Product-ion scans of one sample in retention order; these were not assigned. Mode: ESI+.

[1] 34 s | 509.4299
  123.0599|20
  154.0633|238
  356.2363|999
  357.2284|44
  426.9175|21
  450.0619|11
  465.0866|14
  478.3598|231
  479.4248|19
  492.2387|13

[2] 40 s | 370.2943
  81.1096|122
  93.0516|12
  95.0643|42
  98.0166|106
  121.1189|26
  123.0251|999
  123.9056|14
  134.8791|14
  148.9801|18
  154.1134|493
  162.1572|11
  171.2189|11
  199.0884|294
  203.1051|11
  217.1813|96
  243.1952|18
  257.2290|12
  258.2002|11
  299.3541|13
  339.2848|69
  352.2857|39
  353.0926|14

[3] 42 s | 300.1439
  92.9963|55
  114.0032|163
  126.1086|38
  184.9199|91
  212.1626|35
  215.0525|88
  238.1745|114
  244.8243|185
  254.0041|315
  257.2253|79
  258.1623|245
  282.2219|485
  283.1037|999

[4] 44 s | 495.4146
  123.1192|73
  140.0680|999
  154.0408|146
  327.2111|46
  342.2480|657
  356.2240|735
  357.3747|58
  375.0213|21
  410.1739|80
  411.0417|83
  413.8617|24
  435.8640|42
  436.7173|21
  439.1894|46
  451.9554|43
  453.0987|21
  453.7038|36
  458.9513|25
  464.3619|271
  465.4664|61
  477.4269|231
  478.3494|25

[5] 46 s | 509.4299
  123.0874|23
  154.0387|278
  356.2274|999
  357.2769|14
  478.4052|237
  491.1017|21

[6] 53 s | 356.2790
  79.0842|37
  81.0166|68
  122.9657|999
  140.0439|803
  154.1115|129
  185.1165|69
  199.0585|120
  217.1478|21
  218.1790|23
  242.1028|18
  280.1062|33
  296.1868|56
  297.1936|24
  298.9080|74
  300.3011|24
  312.1573|25
  314.2011|19
  320.2293|19
  321.1650|54
  325.2881|75
  338.2368|29
  339.1306|35

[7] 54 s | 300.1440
  80.9941|80
  82.9197|330
  100.1211|138
  109.0618|121
  111.1462|269
  149.0922|64
  156.1910|146
  166.9565|369
  170.0790|242
  182.2052|99
  239.2083|245
  240.9505|254
  242.1367|292
  242.9263|110
  256.0444|189
  256.8687|92
  262.0701|134
  282.1403|406
  283.2296|999

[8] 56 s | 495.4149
  122.9935|122
  133.9389|32
  140.0219|999
  141.1682|39
  154.1631|180
  304.3516|42
  342.2050|674
  343.2942|32
  356.1898|833
  357.2288|54
  378.9926|28
  412.9795|44
  413.8492|25
  434.7914|21
  436.7126|70
  439.0410|40
  449.5418|32
  463.4579|19
  464.2449|303
  465.3290|63
  477.0476|63
  478.1857|114

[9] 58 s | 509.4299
  123.0104|43
  154.0627|312
  356.2249|999
  478.3170|327
  491.3099|17

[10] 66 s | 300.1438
  128.1198|34
  165.0527|40
  167.9647|41
  194.0718|67
  241.0261|190
  242.1906|124
  253.2948|81
  258.1609|97
  264.3302|175
  268.1246|53
  272.1781|57
  281.1987|89
  282.1483|461
  283.3345|999

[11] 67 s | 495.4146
  123.1191|75
  140.0327|999
  148.0801|21
  154.1055|187
  320.8363|23
  337.2164|37
  342.1924|597
  356.2211|941
  357.2597|114
  375.1628|38
  409.9200|21
  410.9362|49
  412.8174|30
  413.8589|21
  421.2101|46
  435.2488|56
  436.8277|30
  439.2290|30
  452.8473|31
  464.2601|317
  465.2018|19
  476.9839|62

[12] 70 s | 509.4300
  123.0108|32
  154.0016|332
  356.1808|999
  357.1216|17
  478.2764|311
  491.5953|17

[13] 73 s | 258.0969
  115.0641|28
  148.0563|110
  153.0314|41
  189.7724|91
  212.0067|134
  216.2008|58
  217.1044|69
  230.0991|234
  240.1163|999

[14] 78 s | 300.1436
  105.9759|154
  142.0735|257
  199.1669|161
  240.1404|349
  241.2954|480
  242.2247|361
  256.2724|113
  258.8478|107
  281.0457|125
  282.2261|550
  283.2475|999
  285.7036|140

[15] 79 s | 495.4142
  140.0146|874
  141.0694|41
  154.1548|239
  342.2265|811
  343.2818|91
  356.2136|999
  357.2281|82
  369.1032|49
  379.0639|62
  410.9091|26
  412.9336|44
  435.2504|127
  436.9603|55
  439.1950|104
  440.4107|29
  451.8999|27
  460.0171|39
  464.3973|337
  465.4113|45
  477.0067|82
  478.0783|89
  487.2635|63

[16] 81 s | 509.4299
  123.0731|20
  154.0652|326
  356.2340|999
  357.1673|23
  426.8569|12
  478.3521|329
  491.4479|14

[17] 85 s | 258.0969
  100.0235|75
  105.9434|276
  142.1642|141
  165.0614|345
  172.8985|38
  198.2235|128
  217.0051|123
  226.0348|192
  240.1514|999
  241.2243|205

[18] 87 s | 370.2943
  81.0711|76
  95.0689|35
  98.1158|75
  123.0583|999
  139.1751|12
  154.1146|388
  155.0096|11
  175.0255|14
  199.0597|322
  217.0767|55
  244.2585|12
  260.2798|11
  274.1499|12
  339.3271|60
  352.3842|14
  370.2894|668

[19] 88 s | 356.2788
  81.0514|135
  98.1318|123
  123.0613|999
  140.0920|835
  140.9234|44
  154.1783|275
  155.0333|30
  174.0692|17
  185.1934|130
  199.2105|86
  203.1323|34
  216.0408|21
  217.1786|25
  225.2176|22
  258.2114|21
  270.7914|24
  272.1842|18
  296.2589|36
  297.1027|33
  300.2569|66
  325.2879|27
  339.1959|63

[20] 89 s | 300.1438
  93.0540|91
  106.0176|267
  185.0330|69
  205.0570|110
  213.8473|40
  214.8388|228
  240.2400|123
  241.1400|385
  241.8815|80
  242.9542|43
  252.0115|80
  259.0141|64
  265.2833|116
  282.0994|227
  283.0648|999
  283.8877|70

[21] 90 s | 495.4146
  123.0747|25
  140.0327|932
  141.1812|28
  154.1629|185
  158.1996|23
  307.2134|22
  341.6942|30
  342.3325|575
  343.2557|47
  356.2596|999
  357.2097|61
  409.8987|28
  410.8856|54
  435.0375|46
  435.9013|75
  436.9356|77
  439.2487|59
  452.0097|26
  464.4205|279
  465.4610|39
  476.7019|69
  478.1898|94

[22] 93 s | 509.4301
  123.0849|31
  154.1293|248
  356.2462|999
  357.2758|22
  478.3610|320
  491.1200|14

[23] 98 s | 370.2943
  79.0574|30
  95.0913|48
  98.0542|82
  123.0146|999
  154.1376|350
  154.9620|12
  187.1396|11
  198.1905|17
  199.0670|230
  217.1145|82
  219.1695|19
  233.0468|11
  243.2147|36
  257.2143|20
  259.2054|21
  288.2928|18
  288.9756|17
  295.2844|14
  310.2023|13
  314.2143|20
  325.0783|22
  339.2358|70

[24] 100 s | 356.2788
  81.1049|99
  95.0193|58
  111.1214|19
  123.0932|999
  123.8998|59
  140.0706|635
  154.1873|210
  154.9867|24
  183.8216|28
  185.1360|49
  203.0297|16
  217.2260|43
  218.2412|20
  294.0484|12
  296.1979|31
  298.2235|40
  299.0944|54
  300.3016|16
  315.1081|15
  324.2516|11
  338.2529|15
  339.3851|157

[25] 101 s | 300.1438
  111.9339|62
  114.9409|176
  160.1648|211
  182.1933|108
  198.9634|93
  200.1237|183
  212.2147|179
  216.8600|69
  240.0939|181
  241.0407|524
  243.1590|80
  254.1242|77
  257.9923|112
  258.9473|257
  272.1158|68
  281.1420|96
  282.2053|999

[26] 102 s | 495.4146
  123.1086|92
  140.0740|999
  141.0332|33
  309.3436|23
  337.4130|26
  342.2695|765
  353.9355|23
  356.3010|955
  357.2881|47
  361.1752|34
  368.4334|26
  379.2047|42
  434.9565|157
  437.1021|48
  438.2133|70
  439.2693|28
  458.8226|22
  463.8746|58
  464.5201|408
  465.5052|85
  477.4838|233
  478.3332|48

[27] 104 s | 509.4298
  123.0580|28
  154.0467|287
  356.1762|999
  424.8231|13
  478.2846|280
  490.7814|17
  491.5327|20

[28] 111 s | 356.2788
  79.0907|30
  84.0933|25
  95.0940|48
  123.0544|944
  140.0551|999
  146.0099|22
  154.1587|205
  181.0963|19
  185.1097|154
  199.1447|117
  203.1366|85
  217.2776|80
  255.2108|20
  283.0291|41
  297.0569|49
  297.7365|25
  299.2668|83
  300.3350|64
  325.3243|58
  339.2462|150
  340.3484|38
  344.1243|21

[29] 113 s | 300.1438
  93.0096|59
  106.0022|81
  136.9638|138
  140.0124|74
  155.0321|58
  156.9879|49
  172.0864|141
  194.0233|131
  200.0414|98
  203.0176|57
  208.1222|91
  212.8557|220
  215.9413|50
  240.9039|129
  242.0348|81
  252.1511|193
  254.2623|56
  258.8719|98
  262.3083|104
  268.2701|155
  281.9604|221
  283.1393|999

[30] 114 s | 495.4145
  123.1141|70
  140.0719|999
  154.0829|215
  293.2621|27
  324.2787|21
  330.8473|20
  338.2302|23
  342.2566|676
  356.2911|957
  383.1795|24
  409.9817|45
  410.9460|46
  412.8892|78
  431.9451|30
  433.1532|22
  435.9508|30
  439.2602|68
  464.4844|331
  477.1021|65
  477.7856|55
  478.4751|27
  479.4391|30

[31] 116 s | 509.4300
  123.0707|22
  154.0989|282
  356.2576|999
  357.3358|24
  426.9120|14
  478.3562|288
  491.5779|17

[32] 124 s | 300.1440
  95.8803|66
  99.1216|20
  103.0810|43
  117.1000|70
  123.1440|82
  157.0573|89
  159.0161|47
  165.0773|150
  199.2301|93
  210.0583|40
  213.9072|31
  214.9120|40
  218.9386|45
  229.1144|46
  240.2163|34
  242.0743|54
  256.2084|84
  257.8179|62
  274.2054|82
  282.1631|482
  283.1146|999

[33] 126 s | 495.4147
  122.8866|22
  140.0414|986
  154.0610|292
  281.1683|21
  291.1803|29
  338.1229|45
  342.1714|872
  343.4197|21
  346.9786|28
  356.2059|999
  357.3551|49
  365.2797|23
  410.9981|52
  412.8193|65
  434.9570|62
  436.9515|79
  450.8164|34
  456.8215|32
  464.3849|546
  468.7164|24
  477.2926|95
  478.1046|39

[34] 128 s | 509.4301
  123.0803|31
  154.0891|278
  356.2586|999
  357.2624|23
  478.3374|270
  479.3074|20
  491.1348|18

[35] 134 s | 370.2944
  79.0433|21
  81.1131|87
  93.1016|21
  98.1237|104
  112.1508|12
  121.0806|31
  123.0585|999
  139.0840|15
  149.0867|28
  154.1113|434
  199.1282|307
  215.1094|12
  216.9862|90
  234.1408|13
  243.2033|20
  244.1536|27
  259.3058|15
  283.2514|14
  299.3054|15
  327.3562|17
  339.2930|90
  352.2695|26

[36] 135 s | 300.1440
  85.0858|31
  88.0697|34
  100.0225|35
  105.9902|26
  109.0562|54
  151.9775|81
  158.1557|48
  198.0760|40
  199.0182|40
  200.1116|76
  216.0981|52
  221.2401|40
  238.1036|22
  239.9875|71
  244.0670|261
  250.9640|86
  254.2414|43
  255.9889|69
  258.1082|95
  264.1773|46
  282.3122|191
  283.1545|999

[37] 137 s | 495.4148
  113.0703|30
  123.1110|34
  140.0104|999
  154.0815|263
  255.1169|54
  335.0004|27
  342.2119|808
  343.2115|31
  356.2064|967
  357.2132|103
  375.1489|53
  396.0066|22
  397.0592|104
  402.9202|31
  421.0916|63
  435.1100|28
  451.7116|28
  464.3847|162
  465.3849|44
  467.1384|33
  477.2287|54
  478.0131|59

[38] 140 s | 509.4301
  123.1024|21
  154.0504|309
  337.9979|11
  356.2186|999
  357.2346|21
  451.0043|16
  474.2679|12
  478.4078|354
  491.1243|20
  492.1554|21

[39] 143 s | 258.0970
  58.9808|47
  71.0822|180
  105.9193|81
  119.0789|99
  136.9681|25
  142.1243|127
  143.0888|195
  143.9989|140
  161.0334|44
  171.0448|46
  184.1929|30
  187.8766|119
  197.9529|114
  199.0930|65
  214.0748|60
  226.0441|174
  239.2383|214
  240.1462|999
  241.0898|679
  242.0423|71
  258.1006|101

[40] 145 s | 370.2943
  79.1109|34
  95.0738|23
  98.0961|91
  121.0328|28
  123.0483|999
  148.8385|16
  154.0973|300
  154.9706|16
  161.1068|18
  199.0828|243
  200.8704|13
  217.1703|112
  234.2687|16
  257.3082|14
  258.3231|36
  259.2244|24
  283.1508|273
  314.9435|10
  339.2493|87
  352.3440|12

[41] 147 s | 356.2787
  79.0226|65
  95.0162|45
  123.1478|999
  124.1388|29
  140.0630|808
  141.0746|44
  154.0327|199
  184.1738|23
  185.0915|49
  199.1648|162
  217.1856|170
  240.0522|32
  269.3096|98
  275.8011|43
  279.0402|27
  283.2886|162
  296.3328|77
  297.2016|51
  321.2450|54
  325.2278|93
  338.2615|111
  339.4013|101

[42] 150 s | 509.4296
  123.1047|27
  154.0891|287
  338.3491|15
  356.2820|999
  357.2283|16
  478.3703|329

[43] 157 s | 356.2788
  79.0999|58
  81.0488|165
  98.0116|34
  103.0632|29
  123.0857|999
  129.0029|63
  140.0513|898
  154.1609|215
  185.1208|56
  195.1655|41
  199.0686|122
  233.1145|52
  244.9769|26
  246.0337|37
  274.0585|30
  275.1080|128
  277.0959|72
  283.3305|57
  295.1767|62
  311.1446|40
  338.3926|67
  339.2711|29

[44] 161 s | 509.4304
  154.0750|264
  356.2528|999
  357.3330|39
  368.9559|10
  426.9827|41
  464.8738|17
  478.3419|294
  479.1966|31
  491.3236|18

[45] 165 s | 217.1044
  83.0318|102
  99.0332|35
  110.9797|51
  129.0850|96
  132.9725|47
  143.0402|46
  155.1099|636
  157.0816|74
  157.8833|263
  161.0735|41
  171.1104|39
  173.0959|286
  175.1873|41
  175.9987|33
  199.0373|999
  199.9898|26

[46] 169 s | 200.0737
  140.1752|92
  147.1007|54
  155.1507|43
  159.1039|137
  165.1860|41
  180.1164|70
  182.0265|999
  183.1844|123

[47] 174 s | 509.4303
  123.0037|25
  154.0299|284
  356.2110|999
  357.3131|49
  426.8547|27
  450.9926|11
  478.3527|276
  479.4305|21
  491.0623|10
  492.3989|23

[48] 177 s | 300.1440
  156.0866|62
  167.1190|56
  168.1427|120
  172.1311|52
  180.2010|97
  181.2346|31
  200.1848|285
  203.1667|326
  242.0763|264
  257.0336|83
  264.2422|84
  282.2372|957
  283.1906|999
  300.1408|985

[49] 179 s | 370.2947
  81.0893|112
  95.0505|52
  96.9948|19
  98.0172|117
  121.1034|25
  123.0596|999
  135.1272|22
  139.0867|48
  154.0595|474
  161.1931|12
  179.0818|12
  199.1289|252
  203.9520|12
  216.1921|11
  217.2261|94
  229.0848|14
  259.2105|12
  283.1435|10
  284.8477|18
  314.2382|29
  339.2085|91
  352.0546|24

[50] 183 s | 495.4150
  123.0849|155
  140.0428|999
  141.1666|27
  154.1521|200
  169.0659|27
  342.3044|587
  356.2540|986
  357.1444|77
  375.0416|40
  397.2970|34
  411.1728|62
  412.9402|60
  423.1334|21
  435.0142|134
  435.9708|51
  437.7270|23
  457.1471|22
  464.3876|405
  465.3329|42
  477.0544|64
  477.8789|45
  478.5287|52

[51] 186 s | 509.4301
  123.0095|42
  154.0633|243
  356.2256|999
  357.1729|19
  426.8918|15
  451.0843|19
  478.3390|296
  491.3241|12

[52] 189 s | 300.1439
  101.1127|65
  106.1307|22
  128.9505|119
  144.0120|96
  159.1524|50
  213.1120|68
  215.2083|26
  225.0967|173
  237.1946|36
  241.0469|569
  242.0779|58
  243.0474|39
  253.9278|59
  255.1508|238
  256.7627|59
  262.9424|165
  272.1605|88
  277.9332|107
  282.1740|350
  283.0801|999

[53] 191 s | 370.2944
  81.0979|139
  98.0019|84
  107.0848|21
  121.0558|24
  123.0186|999
  135.1039|11
  136.1779|15
  147.1702|17
  147.8888|16
  154.0639|392
  165.0959|21
  189.0957|13
  199.0665|268
  203.1084|50
  216.1784|12
  217.1716|92
  314.1725|26
  325.9582|12
  328.0394|21
  329.2661|17
  339.2980|68
  353.1501|13

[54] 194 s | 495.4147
  123.1156|51
  140.0332|789
  154.1666|211
  342.2210|886
  356.2512|999
  365.0355|39
  369.0459|48
  377.0464|30
  412.9945|107
  424.2061|61
  428.9011|30
  434.3118|40
  434.9994|30
  436.7261|78
  437.3472|46
  453.9908|33
  457.1461|57
  459.9131|65
  464.3694|464
  465.4312|31
  477.1496|46
  478.1597|54

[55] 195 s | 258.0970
  88.0825|277
  93.1275|77
  106.0683|227
  117.1290|198
  141.9028|204
  144.0603|165
  161.1580|57
  186.0348|64
  188.2063|101
  200.1883|55
  212.0555|315
  216.9851|161
  233.0349|121
  235.1220|74
  239.2087|103
  240.2054|999
  241.0670|166

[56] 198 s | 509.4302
  123.1083|19
  154.0704|288
  356.2533|999
  357.2931|28
  426.9320|11
  449.1478|12
  478.4235|281
  479.4389|13
  491.4999|15

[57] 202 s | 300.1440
  107.9539|250
  194.2491|125
  200.1395|162
  214.7597|93
  217.2307|288
  220.2517|158
  221.2364|144
  222.9170|145
  240.2450|327
  241.1089|59
  242.9193|191
  257.0800|93
  258.8695|118
  265.1714|164
  281.3266|158
  283.3183|999

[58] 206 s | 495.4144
  123.0318|49
  140.0222|807
  154.1037|321
  165.1578|29
  342.1806|657
  343.3224|53
  356.3450|999
  357.3528|31
  410.9250|33
  412.9455|45
  413.7889|30
  421.9061|27
  434.8810|113
  436.9783|38
  439.1607|71
  452.9367|43
  459.7638|59
  464.4323|234
  465.4195|35
  476.7444|55
  477.4230|87
  478.3116|57

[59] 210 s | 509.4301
  123.1198|25
  154.0754|285
  356.2626|999
  357.3096|29
  424.8832|12
  426.9362|16
  449.1283|15
  478.3471|258
  491.4151|14
  492.4321|12

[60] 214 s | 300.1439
  81.0423|45
  106.0736|216
  181.0819|68
  196.1326|125
  199.1688|64
  202.1654|83
  214.1450|66
  226.1900|126
  240.0759|222
  240.9812|415
  258.0665|76
  264.7237|110
  282.2791|300
  283.3105|999

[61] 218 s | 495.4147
  123.0469|58
  140.0182|765
  154.1182|153
  257.1661|40
  275.0735|41
  342.2221|605
  343.2807|45
  356.2209|999
  357.3213|89
  408.6734|27
  410.1000|65
  434.9769|116
  436.4062|42
  437.8488|38
  439.2091|37
  451.0135|43
  452.1892|28
  463.2311|32
  464.2976|214
  465.2994|69
  476.6626|31
  477.7501|82

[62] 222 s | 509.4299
  123.1583|27
  154.1143|253
  338.3805|21
  356.2470|999
  357.3270|50
  424.8868|12
  451.1287|18
  478.4272|237
  479.4650|18
  491.5186|35
  492.2539|15

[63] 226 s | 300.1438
  121.1187|134
  138.1669|172
  164.8782|123
  180.2104|79
  199.0636|90
  240.0260|346
  241.1383|65
  242.3047|176
  243.1760|117
  247.2912|72
  251.1742|87
  254.2038|87
  255.9946|44
  264.2254|49
  265.0006|64
  265.8336|72
  271.3003|97
  272.1912|102
  282.3358|188
  283.1191|337
  284.9509|233
  300.1439|999

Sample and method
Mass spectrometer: LTQ Velos ETD
Study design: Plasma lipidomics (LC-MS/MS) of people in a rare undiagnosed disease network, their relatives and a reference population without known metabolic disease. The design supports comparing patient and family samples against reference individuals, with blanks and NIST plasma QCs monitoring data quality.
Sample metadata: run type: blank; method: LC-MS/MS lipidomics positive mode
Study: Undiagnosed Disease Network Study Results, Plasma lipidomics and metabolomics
